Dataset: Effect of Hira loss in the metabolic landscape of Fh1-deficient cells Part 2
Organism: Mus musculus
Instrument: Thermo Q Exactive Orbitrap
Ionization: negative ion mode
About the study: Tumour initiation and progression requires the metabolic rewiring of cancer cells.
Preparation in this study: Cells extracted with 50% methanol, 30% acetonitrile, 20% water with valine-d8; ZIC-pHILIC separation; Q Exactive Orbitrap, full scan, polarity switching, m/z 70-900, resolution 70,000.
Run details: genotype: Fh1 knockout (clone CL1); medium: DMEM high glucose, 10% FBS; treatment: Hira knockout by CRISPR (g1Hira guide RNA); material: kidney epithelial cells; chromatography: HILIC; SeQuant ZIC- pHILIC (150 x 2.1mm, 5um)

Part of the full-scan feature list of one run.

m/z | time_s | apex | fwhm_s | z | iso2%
593.145 | 644 | 3.8e5 | 6 | - | -
315.123 | 644 | 3.4e5 | 6 | - | -
115.921 | 644 | 3.1e5 | 9 | - | -
446.152 | 644 | 3.1e5 | 7 | - | -
231.060 | 644 | 2.9e5 | 5 | - | -
78.919 | 644 | 2.6e5 | 10 | - | -
286.115 | 644 | 2.6e5 | 9 | - | -
404.189 | 644 | 2.3e5 | 13 | - | -
211.001 | 644 | 2.0e5 | 12 | - | -
359.122 | 644 | 2.0e5 | 7 | - | -
216.088 | 644 | 1.9e5 | 12 | - | -
424.034 | 644 | 1.8e5 | 9 | - | -
244.119 | 644 | 1.7e5 | 20 | - | -
223.028 | 644 | 1.6e5 | 14 | - | -
342.168 | 644 | 1.5e5 | 4 | - | -
282.065 | 644 | 1.5e5 | 9 | - | -
227.093 | 644 | 1.3e5 | 10 | - | -
873.191 | 644 | 1.2e5 | 9 | - | -
243.087 | 644 | 1.2e5 | 19 | - | -
285.113 | 644 | 1.1e5 | 5 | - | -
94.030 | 644 | 1.1e5 | 18 | - | -
137.036 | 644 | 1.1e5 | 24 | - | -
307.167 | 644 | 1.0e5 | 7 | - | -
760.079 | 644 | 9.9e4 | 6 | - | -
328.059 | 645 | 9.1e5 | 25 | 1 | -
72.009 | 645 | 6.3e5 | 9 | - | -
217.064 | 645 | 5.2e5 | 7 | - | -
209.078 | 645 | 3.9e5 | 5 | - | -
324.094 | 645 | 3.6e5 | 9 | - | -
556.139 | 645 | 3.2e5 | 9 | 1 | -
431.092 | 645 | 2.2e5 | 7 | - | -
189.077 | 645 | 2.1e5 | 25 | - | -
122.033 | 645 | 1.8e5 | 22 | - | -
310.130 | 645 | 1.5e5 | 11 | - | -
105.032 | 645 | 1.4e5 | 6 | - | -
102.020 | 645 | 1.4e5 | 12 | - | -
261.055 | 645 | 1.4e5 | 11 | - | -
539.147 | 645 | 1.3e5 | 7 | - | -
217.083 | 645 | 1.3e5 | 7 | - | -
211.134 | 645 | 1.2e5 | 37 | - | -
403.060 | 645 | 9.6e4 | 7 | - | -
141.075 | 645 | 9.1e4 | 19 | - | -
404.054 | 647 | 6.8e5 | 10 | - | -
76.521 | 647 | 6.3e5 | 5 | - | -
321.088 | 647 | 3.7e5 | 16 | - | -
517.165 | 647 | 3.6e5 | 24 | - | -
248.024 | 647 | 1.9e5 | 21 | - | -
326.125 | 647 | 1.1e5 | 17 | - | -
304.061 | 648 | 6.0e5 | 20 | - | -
96.009 | 648 | 4.9e5 | 65 | - | -
388.001 | 648 | 3.7e5 | 14 | - | -
767.146 | 648 | 3.1e5 | 9 | - | -
153.036 | 648 | 3.0e5 | 6 | - | -
306.224 | 648 | 3.0e5 | 11 | - | -
152.002 | 648 | 2.1e5 | 15 | - | -
187.061 | 648 | 2.0e5 | 24 | - | -
86.025 | 648 | 1.9e5 | 5 | - | -
143.046 | 648 | 1.6e5 | 16 | - | -
210.089 | 648 | 1.5e5 | 7 | - | -
550.113 | 648 | 1.3e5 | 4 | - | -
406.002 | 649 | 3.7e5 | 11 | - | -
801.834 | 649 | 2.4e5 | 4 | 2 | -
824.250 | 649 | 2.0e5 | 11 | - | -
73.569 | 649 | 1.1e5 | 10 | - | -
141.067 | 649 | 1.1e5 | 9 | - | -
76.521 | 650 | 9.4e5 | 11 | - | -
73.030 | 650 | 6.8e5 | 62 | - | -
288.067 | 650 | 4.9e5 | 17 | - | -
386.004 | 650 | 4.5e5 | 12 | - | -
245.078 | 650 | 2.1e5 | 9 | - | -
73.570 | 650 | 1.5e5 | 10 | - | -
149.044 | 650 | 1.1e5 | 7 | - | -
343.995 | 651 | 4.6e5 | 12 | - | -
129.541 | 651 | 2.8e5 | 9 | - | -
254.079 | 651 | 2.7e5 | 14 | - | -
135.541 | 651 | 2.1e5 | 10 | - | -
228.099 | 651 | 2.0e5 | 16 | - | -
177.034 | 651 | 1.8e5 | 12 | - | -
260.089 | 651 | 1.7e5 | 14 | - | -
179.046 | 651 | 1.4e5 | 7 | - | -
177.092 | 651 | 1.3e5 | 30 | - | -
338.068 | 651 | 1.2e5 | 11 | - | -
478.081 | 651 | 1.1e5 | 9 | - | -
121.041 | 653 | 4.3e5 | 56 | - | -
262.087 | 653 | 2.7e5 | 10 | - | -
153.533 | 653 | 1.7e5 | 12 | - | -
78.959 | 653 | 1.5e5 | 7 | - | -
160.007 | 653 | 1.5e5 | 9 | - | -
107.050 | 653 | 1.4e5 | 12 | - | -
185.057 | 653 | 1.2e5 | 14 | - | -
197.057 | 654 | 2.0e5 | 7 | - | -
207.103 | 654 | 1.9e5 | 89 | - | -
306.121 | 654 | 1.7e5 | 12 | - | -
297.047 | 654 | 1.7e5 | 81 | - | -
153.067 | 654 | 1.5e5 | 12 | - | -
877.160 | 654 | 1.3e5 | 9 | - | -
95.980 | 654 | 1.2e5 | 32 | - | -
306.514 | 654 | 1.1e5 | 11 | - | -
87.055 | 654 | 1.0e5 | 16 | - | -
225.099 | 655 | 2.1e5 | 11 | - | -
86.025 | 655 | 2.0e5 | 9 | - | -
84.009 | 656 | 6.4e5 | 165 | - | -
80.965 | 656 | 5.1e5 | 100 | - | -
828.218 | 656 | 2.3e5 | 10 | - | -
130.095 | 656 | 1.3e5 | 51 | - | -
418.070 | 658 | 8.5e5 | 14 | 1 | -
85.030 | 658 | 6.1e5 | 26 | - | -
809.157 | 658 | 5.2e5 | 9 | 1 | -
115.040 | 658 | 4.6e5 | 54 | - | -
295.094 | 658 | 3.5e5 | 14 | - | -
543.114 | 658 | 2.9e5 | 10 | - | -
429.105 | 658 | 2.1e5 | 7 | - | -
188.963 | 658 | 1.8e5 | 7 | - | -
74.991 | 658 | 1.8e5 | 14 | - | -
99.045 | 658 | 1.7e5 | 52 | - | -
147.043 | 659 | 5.8e5 | 9 | - | -
78.959 | 659 | 3.9e5 | 14 | - | -
258.039 | 659 | 3.5e5 | 7 | - | -
293.100 | 659 | 3.3e5 | 9 | - | -
260.024 | 659 | 3.0e5 | 10 | - | -
361.102 | 659 | 2.7e5 | 9 | - | -
257.078 | 659 | 2.5e5 | 10 | - | -
335.076 | 659 | 2.2e5 | 11 | - | -
425.137 | 659 | 1.2e5 | 6 | - | -
306.027 | 659 | 1.1e5 | 9 | - | -
162.049 | 659 | 1.1e5 | 7 | - | -
275.089 | 660 | 9.8e5 | 9 | 1 | -
168.028 | 660 | 6.1e5 | 10 | - | -
357.134 | 660 | 4.5e5 | 9 | - | -
383.084 | 660 | 2.0e5 | 9 | - | -
850.200 | 660 | 1.2e5 | 10 | - | -
244.023 | 660 | 1.2e5 | 9 | - | -
326.125 | 660 | 1.1e5 | 9 | - | -
567.108 | 660 | 1.1e5 | 6 | - | -
732.221 | 660 | 1.1e5 | 5 | - | -
315.081 | 661 | 5.9e5 | 9 | - | -
475.113 | 661 | 3.1e5 | 11 | - | -
245.971 | 661 | 1.6e5 | 10 | - | -
145.999 | 661 | 1.6e5 | 6 | - | -
169.066 | 661 | 1.1e5 | 16 | - | -
239.129 | 661 | 1.1e5 | 19 | - | -
183.971 | 661 | 9.3e4 | 6 | - | -
188.056 | 663 | 7.7e5 | 9 | - | -
538.147 | 663 | 2.3e5 | 7 | 1 | -
109.041 | 663 | 2.1e5 | 5 | - | -
86.025 | 663 | 2.0e5 | 52 | - | -
83.025 | 663 | 2.0e5 | 9 | - | -
556.165 | 663 | 2.0e5 | 6 | - | -
211.134 | 663 | 1.4e5 | 45 | - | -
125.900 | 663 | 1.1e5 | 11 | - | -
635.144 | 664 | 1.0e6 | 21 | 1 | -
307.115 | 664 | 5.4e5 | 10 | - | -
187.072 | 664 | 2.2e5 | 9 | - | -
267.073 | 664 | 2.2e5 | 7 | - | -
657.125 | 664 | 1.3e5 | 6 | - | -
245.033 | 664 | 1.1e5 | 16 | - | -
232.060 | 664 | 1.1e5 | 9 | - | -
497.095 | 664 | 1.1e5 | 7 | - | -
453.102 | 664 | 9.7e4 | 7 | - | -
94.993 | 664 | 9.4e4 | 17 | - | -
246.017 | 664 | 9.3e4 | 12 | - | -
219.164 | 665 | 1.1e5 | 39 | - | -
101.024 | 666 | 5.7e5 | 46 | - | -
796.228 | 666 | 4.7e5 | 6 | 1 | -
404.105 | 666 | 1.8e5 | 7 | - | -
670.175 | 666 | 9.9e4 | 7 | - | -
174.088 | 668 | 7.0e5 | 10 | - | -
131.083 | 668 | 5.5e5 | 9 | - | -
329.112 | 668 | 3.2e5 | 10 | - | -
95.962 | 668 | 2.4e5 | 5 | - | -
351.094 | 668 | 9.0e4 | 5 | - | -
191.129 | 668 | 8.9e4 | 17 | - | -
98.025 | 669 | 8.6e5 | 11 | - | -
243.062 | 669 | 4.0e5 | 10 | - | -
694.191 | 669 | 9.9e4 | 4 | - | -
147.030 | 670 | 5.8e5 | 11 | - | -
304.115 | 670 | 3.3e5 | 9 | - | -
344.006 | 670 | 1.5e5 | 7 | - | -
262.070 | 670 | 1.3e5 | 10 | - | -
357.155 | 670 | 1.1e5 | 5 | - | -
149.097 | 670 | 9.9e4 | 11 | - | -
87.009 | 671 | 5.4e5 | 26 | - | -
115.040 | 671 | 4.7e5 | 9 | - | -
672.210 | 671 | 2.8e5 | 19 | 1 | -
695.245 | 671 | 1.5e5 | 6 | - | -
306.133 | 671 | 1.2e5 | 11 | - | -
284.268 | 671 | 1.1e5 | 22 | - | -
93.019 | 671 | 1.1e5 | 21 | - | -
125.900 | 671 | 9.0e4 | 26 | - | -
226.049 | 673 | 7.5e5 | 12 | 1 | -
218.035 | 673 | 3.3e5 | 12 | - | -
349.121 | 673 | 2.2e5 | 29 | - | -
98.974 | 673 | 1.8e5 | 14 | - | -
610.191 | 673 | 1.4e5 | 10 | - | -
225.065 | 673 | 1.3e5 | 11 | - | -
445.091 | 673 | 1.2e5 | 9 | - | -
411.131 | 673 | 1.0e5 | 10 | - | -
240.144 | 673 | 1.0e5 | 14 | - | -
246.146 | 673 | 9.3e4 | 5 | - | -
129.092 | 674 | 1.1e6 | 10 | - | -
